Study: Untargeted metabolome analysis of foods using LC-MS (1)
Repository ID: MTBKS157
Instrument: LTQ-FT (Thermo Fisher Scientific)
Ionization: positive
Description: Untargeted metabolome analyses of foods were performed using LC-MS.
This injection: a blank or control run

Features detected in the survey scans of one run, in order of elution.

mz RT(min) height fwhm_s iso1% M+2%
458.278 81.19 2.8e3 10 - -
552.408 81.22 3.8e3 9 - -
283.263 81.22 2.9e3 17 - -
390.303 81.22 2.9e3 23 - -
920.656 81.22 2.6e3 17 - -
613.798 81.25 3.5e3 9 - -
297.242 81.27 5.1e3 10 - -
440.267 81.27 4.8e3 76 - -
394.574 81.30 3.3e3 24 - -
613.769 81.36 6.3e3 18 - -
424.921 81.36 3.6e3 18 - -
311.221 81.39 5.2e3 32 - -
789.123 81.39 4.9e3 25 - -
394.569 81.39 3.6e3 25 - -
1380.919 81.39 3.3e3 23 - -
313.237 81.39 2.7e3 60 - -
460.339 81.42 2.9e3 28 - -
502.189 81.42 2.7e3 14 - -
358.368 81.45 5.2e3 28 - -
552.405 81.45 4.4e3 9 - -
394.581 81.45 3.7e3 13 - -
458.278 81.45 3.7e3 23 - -
424.934 81.45 3.5e3 11 - -
360.274 81.51 3.4e3 18 - -
357.245 81.51 2.7e3 33 - -
345.282 81.54 2.7e3 51 - -
342.254 81.57 3.3e3 74 - -
413.233 81.57 2.9e3 133 - -
332.279 81.57 2.8e3 30 - -
424.907 81.63 4.0e3 9 - -
378.285 81.63 3.9e3 70 - -
502.162 81.63 2.7e3 14 - -
297.242 81.66 5.4e3 21 - -
552.372 81.66 4.8e3 14 - -
249.206 81.66 3.6e3 56 - -
394.554 81.69 4.0e3 9 - -
424.902 81.69 3.9e3 12 - -
360.274 81.75 3.1e3 66 - -
345.282 81.75 2.8e3 32 - -
332.279 81.75 2.7e3 9 - -
458.278 81.77 3.4e3 16 - -
424.917 81.77 3.1e3 16 - -
297.242 81.83 5.6e3 19 - -
613.753 81.86 6.2e3 14 - -
789.101 81.86 4.9e3 37 - -
552.379 81.86 4.0e3 14 - -
253.086 81.89 4.6e3 14 - -
394.560 81.89 3.3e3 18 - -
424.910 81.89 3.1e3 23 - -
613.788 81.92 6.1e3 11 - -
552.409 81.92 3.7e3 16 - -
329.232 81.92 2.7e3 17 - -
392.287 81.92 2.6e3 39 - -
390.303 81.95 3.3e3 39 - -
458.278 81.98 3.5e3 26 - -
283.263 81.98 3.0e3 18 - -
332.279 81.98 2.9e3 14 - -
422.257 82.01 2.6e3 39 - -
311.221 82.04 5.8e3 18 28 -
253.086 82.04 4.7e3 9 - -
378.285 82.07 2.9e3 77 - -
552.382 82.07 2.7e3 16 - -
311.221 82.13 5.5e3 9 - -
440.267 82.13 4.4e3 10 - -
332.279 82.13 3.3e3 22 - -
690.454 82.16 5.3e3 10 - -
613.739 82.16 5.3e3 14 - -
789.090 82.16 3.9e3 7 - -
355.230 82.16 2.8e3 39 - -
381.243 82.19 3.6e3 14 - -
613.776 82.21 6.2e3 17 - -
552.400 82.21 4.2e3 8 - -
394.574 82.21 3.2e3 30 - -
460.336 82.21 2.6e3 23 - -
440.267 82.27 4.4e3 29 - -
690.498 82.30 6.3e3 17 - -
1380.905 82.33 3.5e3 47 - -
297.242 82.35 6.1e3 26 24 21
283.263 82.35 3.6e3 17 29 -
394.563 82.35 3.0e3 12 - -
552.385 82.38 5.0e3 15 - -
424.915 82.38 4.2e3 21 - -
342.254 82.38 4.1e3 22 - -
458.278 82.38 3.3e3 7 - -
460.324 82.38 3.0e3 27 - -
502.170 82.41 2.9e3 26 - -
345.282 82.41 2.8e3 17 - -
311.221 82.44 5.4e3 17 - -
394.571 82.44 2.9e3 7 - -
424.921 82.44 2.9e3 17 - -
1104.743 82.44 2.7e3 33 - -
332.279 82.47 3.6e3 17 - -
512.272 82.50 4.0e3 7 - -
342.254 82.50 3.9e3 26 - -
613.745 82.53 5.2e3 17 - -
789.094 82.53 3.9e3 5 - -
313.237 82.56 2.8e3 16 - -
458.277 82.59 3.8e3 34 - -
512.272 82.61 6.1e3 5 - -
789.134 82.61 5.6e3 7 - -
552.401 82.61 4.4e3 5 - -
1380.941 82.61 4.3e3 10 - -
394.572 82.61 3.7e3 19 - -
424.923 82.61 3.5e3 16 - -
460.334 82.61 3.1e3 14 - -
920.650 82.61 3.0e3 7 - -
502.184 82.61 2.7e3 7 - -
269.211 82.61 2.7e3 54 - -
613.771 82.67 5.5e3 22 - -
281.247 82.67 2.9e3 22 - -
283.263 82.76 3.0e3 24 - -
390.303 82.78 4.5e3 36 - -
424.911 82.78 3.5e3 15 - -
360.274 82.78 2.9e3 15 - -
392.287 82.78 2.7e3 15 - -
297.242 82.81 5.4e3 15 - -
789.096 82.84 4.9e3 20 - -
552.371 82.84 4.3e3 25 - -
1380.878 82.84 3.5e3 14 - -
512.273 82.90 5.2e3 15 - -
424.922 82.90 4.4e3 8 - -
345.282 82.90 2.9e3 58 27 -
516.971 82.92 5.8e3 1304 - -
552.398 82.92 5.1e3 8 - -
342.253 82.92 4.3e3 10 - -
394.576 82.92 3.4e3 7 - -
424.927 82.92 3.3e3 10 - -
471.246 82.92 2.9e3 7 - -
502.185 82.92 2.6e3 10 - -
613.786 82.95 5.6e3 8 - -
332.279 82.98 3.6e3 32 - -
281.247 82.98 2.7e3 17 - -
613.740 83.01 5.9e3 12 - -
390.303 83.01 5.6e3 41 - -
311.221 83.01 5.4e3 12 - -
422.293 83.01 3.7e3 44 - -
283.263 83.01 2.9e3 33 - -
613.729 83.04 4.0e3 5 - -
323.240 83.04 2.7e3 7 - -
378.212 83.06 3.1e3 17 - -
535.838 83.09 3.8e3 12 - -
377.291 83.09 3.0e3 27 - -
360.274 83.12 3.3e3 15 - -
394.564 83.12 3.0e3 21 - -
690.481 83.15 4.8e3 14 - -
378.248 83.15 2.7e3 44 - -
328.274 83.18 2.6e3 36 - -
690.471 83.27 6.4e3 21 - -
613.755 83.27 6.2e3 7 - -
381.243 83.27 4.9e3 38 - -
789.107 83.27 4.8e3 14 - -
535.838 83.27 4.6e3 5 - -
552.383 83.27 4.2e3 19 - -
342.254 83.29 4.9e3 32 - -
690.493 83.32 6.3e3 17 - -
613.772 83.32 5.9e3 9 - -
789.130 83.32 4.5e3 17 - -
357.245 83.32 3.0e3 28 - -
332.279 83.35 4.2e3 39 - -
458.278 83.35 4.0e3 17 - -
552.398 83.35 4.0e3 19 - -
360.274 83.35 2.9e3 14 - -
253.086 83.38 4.4e3 44 27 -
552.389 83.38 4.0e3 26 - -
378.285 83.38 2.8e3 32 - -
422.296 83.38 2.7e3 10 - -
392.287 83.41 2.6e3 23 - -
613.799 83.47 6.1e3 11 - -
311.221 83.47 5.8e3 29 27 -
552.422 83.47 3.9e3 9 - -
394.590 83.47 3.5e3 12 - -
283.263 83.47 3.4e3 14 - -
424.937 83.50 3.0e3 15 - -
424.931 83.55 3.2e3 25 - -
360.274 83.55 3.2e3 12 - -
413.233 83.55 2.6e3 13 - -
789.140 83.58 5.5e3 30 - -
394.583 83.58 3.0e3 18 - -
281.247 83.58 2.8e3 19 - -
253.086 83.61 4.7e3 21 - -
394.577 83.61 4.1e3 18 - -
249.206 83.61 3.0e3 30 - -
1104.775 83.61 2.6e3 28 - -
198.185 83.63 2.6e3 65 - -
613.757 83.66 6.2e3 13 - -
552.387 83.66 4.2e3 19 - -
1380.949 83.69 3.6e3 25 - -
283.263 83.69 3.4e3 26 - -
422.257 83.69 2.6e3 41 - -
381.243 83.71 2.9e3 8 - -
281.247 83.71 2.6e3 8 28 -
613.746 83.74 3.7e3 18 - -
789.103 83.74 3.2e3 5 - -
345.282 83.74 2.8e3 28 - -
552.402 83.77 4.9e3 42 - -
424.925 83.77 3.8e3 28 - -
394.574 83.77 3.6e3 21 - -
502.187 83.77 2.9e3 25 - -
460.335 83.77 2.8e3 35 - -
789.126 83.80 4.9e3 34 - -
394.571 83.80 3.6e3 18 - -
399.253 83.80 3.2e3 38 - -
502.181 83.80 2.7e3 33 - -
552.394 83.82 4.6e3 25 - -
1380.927 83.82 3.8e3 21 - -
281.247 83.82 3.0e3 20 - -
1104.760 83.82 2.9e3 10 - -
364.269 83.85 5.6e3 54 - -
311.221 83.85 4.7e3 11 - -
381.243 83.85 3.0e3 18 - -
360.274 83.88 3.5e3 13 - -
343.266 83.90 6.3e3 28 - -
458.278 83.90 4.2e3 18 22 -
394.567 83.99 3.5e3 45 - -
613.797 84.01 3.9e3 10 - -
360.274 84.01 3.6e3 13 - -
332.279 84.04 5.0e3 43 - -
399.253 84.04 3.3e3 12 - -
285.224 84.04 3.0e3 8 - -
424.934 84.04 2.8e3 7 - -
253.086 84.07 3.7e3 25 - -
413.233 84.07 2.6e3 33 - -
357.245 84.10 3.1e3 25 - -
613.750 84.15 6.0e3 17 - -
690.469 84.15 6.0e3 17 - -
789.097 84.15 4.4e3 12 - -
552.376 84.15 3.8e3 13 - -
424.907 84.15 3.3e3 10 - -
394.558 84.15 3.2e3 7 - -
613.730 84.18 4.7e3 15 - -
789.078 84.18 3.6e3 8 - -
381.243 84.21 3.5e3 61 - -
789.113 84.24 4.7e3 15 - -
1380.900 84.24 3.4e3 15 - -
269.211 84.26 2.7e3 12 - -
332.279 84.32 4.7e3 18 - -
357.245 84.32 2.7e3 26 - -
408.277 84.37 6.3e3 58 - -
613.786 84.37 5.8e3 12 - -
424.934 84.37 3.1e3 8 - -
390.303 84.37 3.0e3 15 32 -
424.927 84.37 2.9e3 13 - -
789.133 84.40 4.3e3 18 - -
343.266 84.43 5.6e3 21 - -
281.247 84.43 3.3e3 21 - -
613.775 84.45 6.2e3 15 - -
323.240 84.45 3.4e3 35 - -
394.573 84.45 3.4e3 13 - -
342.253 84.45 3.3e3 20 - -
613.763 84.48 5.7e3 20 - -
552.384 84.48 4.1e3 31 - -
422.293 84.48 3.6e3 18 - -
249.206 84.48 2.8e3 58 - -
424.913 84.51 4.0e3 13 - -
458.278 84.51 3.8e3 40 - -
285.224 84.51 3.6e3 31 - -
394.562 84.51 3.5e3 21 - -
920.623 84.51 3.1e3 10 - -
789.110 84.54 4.8e3 13 - -
283.263 84.54 3.9e3 41 - -
1380.902 84.54 3.7e3 10 - -
392.287 84.54 2.8e3 28 - -
360.274 84.54 2.8e3 21 - -
311.221 84.56 4.3e3 15 - -
395.301 84.56 2.8e3 18 - -
285.224 84.65 3.8e3 12 29 -
424.931 84.65 3.1e3 7 - -
552.401 84.73 4.3e3 13 - -
394.575 84.73 3.6e3 13 - -
395.301 84.73 3.2e3 60 - -
373.240 84.76 4.9e3 69 - -
789.132 84.79 4.8e3 13 - -
323.240 84.79 4.3e3 28 - -
342.254 84.79 3.6e3 25 - -
357.245 84.79 3.1e3 45 - -
1104.758 84.79 2.9e3 35 - -
920.646 84.79 2.7e3 12 - -
424.926 84.81 3.3e3 18 - -
399.253 84.84 4.1e3 51 - -
283.263 84.84 3.1e3 13 - -
355.230 84.87 2.8e3 30 - -
789.122 84.90 4.8e3 30 - -
249.206 84.92 2.8e3 15 - -
311.221 84.95 4.7e3 7 24 -
283.263 84.95 3.9e3 25 - -
424.915 84.95 3.6e3 25 - -
613.740 84.98 4.2e3 10 - -
613.758 85.01 5.6e3 12 - -
690.458 85.01 4.2e3 5 - -
342.254 85.01 3.3e3 12 - -
281.247 85.01 2.9e3 10 - -
311.221 85.03 5.1e3 35 22 -
454.283 85.03 2.9e3 67 - -
360.274 85.03 2.6e3 22 - -
390.303 85.06 3.1e3 47 20 -
332.279 85.09 5.1e3 43 - -
373.240 85.12 4.4e3 7 - -
424.917 85.12 2.9e3 12 - -
422.256 85.12 2.7e3 35 - -
552.388 85.15 3.9e3 48 - -
1380.922 85.15 3.5e3 25 - -
343.266 85.17 5.9e3 43 - -
399.253 85.17 4.3e3 40 - -
281.247 85.17 2.9e3 22 - -
249.206 85.17 2.7e3 30 - -
431.243 85.17 2.7e3 28 - -
253.086 85.20 2.9e3 8 - -
342.254 85.23 3.0e3 22 - -
381.243 85.23 2.6e3 42 - -
458.278 85.28 6.0e3 62 - -
373.240 85.31 5.3e3 47 26 -
613.778 85.34 5.8e3 12 - -
789.137 85.34 4.8e3 12 - -
552.400 85.34 4.2e3 15 - -
394.573 85.34 3.2e3 27 - -
424.926 85.34 3.1e3 13 - -
253.086 85.34 2.8e3 10 - -
413.233 85.34 2.8e3 19 - -
502.185 85.34 2.8e3 17 - -
332.279 85.37 4.8e3 15 - -
424.921 85.40 3.6e3 27 - -
394.568 85.40 3.5e3 10 - -
345.282 85.40 3.1e3 125 27 -
283.263 85.40 2.8e3 14 - -
440.304 85.42 2.6e3 19 - -
613.799 85.45 6.1e3 10 - -
690.519 85.45 5.9e3 12 - -
789.159 85.45 4.2e3 14 - -
424.941 85.45 3.4e3 9 - -
253.086 85.51 3.0e3 29 - -
394.575 85.54 3.4e3 19 - -
690.502 85.57 5.8e3 12 - -
613.781 85.57 5.7e3 14 - -
552.405 85.57 3.6e3 20 - -
920.653 85.57 2.7e3 10 - -
394.580 85.59 2.8e3 29 - -
283.263 85.65 3.1e3 17 - -
613.791 85.68 5.1e3 15 - -
249.206 85.68 2.7e3 29 - -
364.269 85.71 5.1e3 98 - -
789.120 85.74 4.6e3 12 - -
552.389 85.74 4.3e3 15 - -
394.566 85.74 3.4e3 8 - -
424.916 85.74 3.3e3 15 - -
789.105 85.79 4.3e3 13 - -
1380.892 85.79 3.2e3 8 - -
413.232 85.79 2.7e3 37 - -
394.560 85.79 2.7e3 19 - -
690.469 85.82 5.6e3 10 - -
613.753 85.82 5.1e3 10 - -
552.379 85.82 3.8e3 10 - -
343.266 85.85 6.3e3 39 - -
613.778 85.88 6.4e3 27 - -
424.928 85.88 3.6e3 64 - -
399.253 85.88 2.8e3 75 - -
1380.944 85.90 3.6e3 10 - -
332.279 85.93 5.6e3 46 - -
613.795 85.93 4.1e3 15 - -
789.161 85.93 2.7e3 14 - -
311.222 85.96 4.8e3 25 - -
422.293 85.96 4.3e3 22 - -
283.263 85.99 3.4e3 22 27 -
424.923 85.99 3.1e3 27 - -
253.086 85.99 3.0e3 24 - -
445.222 85.99 2.8e3 42 - -
613.768 86.02 5.4e3 14 - -
424.918 86.05 2.9e3 17 - -
789.109 86.07 3.5e3 9 - -
552.379 86.07 2.7e3 7 - -
454.246 86.07 2.7e3 101 - -
311.221 86.10 4.8e3 19 - -
789.098 86.22 4.0e3 9 - -
613.748 86.24 5.0e3 9 - -
552.375 86.24 3.1e3 12 - -
343.266 86.27 5.3e3 25 - -
253.086 86.27 2.8e3 7 - -
690.513 86.30 5.1e3 15 - -
613.792 86.30 5.0e3 20 - -
789.158 86.30 3.8e3 10 - -
472.257 86.30 2.9e3 46 - -
690.475 86.33 5.8e3 10 - -
613.758 86.33 5.4e3 26 - -
364.269 86.33 4.1e3 84 - -
311.221 86.36 3.7e3 13 - -
424.921 86.36 3.5e3 9 - -
281.247 86.36 3.2e3 63 - -
613.802 86.39 4.2e3 14 - -
552.423 86.39 2.9e3 15 - -
253.086 86.39 2.8e3 26 - -
552.393 86.42 4.2e3 27 - -
1380.926 86.42 3.1e3 37 - -
283.263 86.47 4.2e3 41 22 -
345.282 86.47 3.0e3 60 - -
613.769 86.50 6.5e3 17 - -
552.401 86.50 3.8e3 10 - -
424.925 86.50 3.6e3 10 - -
357.245 86.53 2.9e3 52 - -
378.248 86.58 2.6e3 140 - -
311.221 86.64 3.8e3 14 - -
249.206 86.64 2.6e3 50 - -
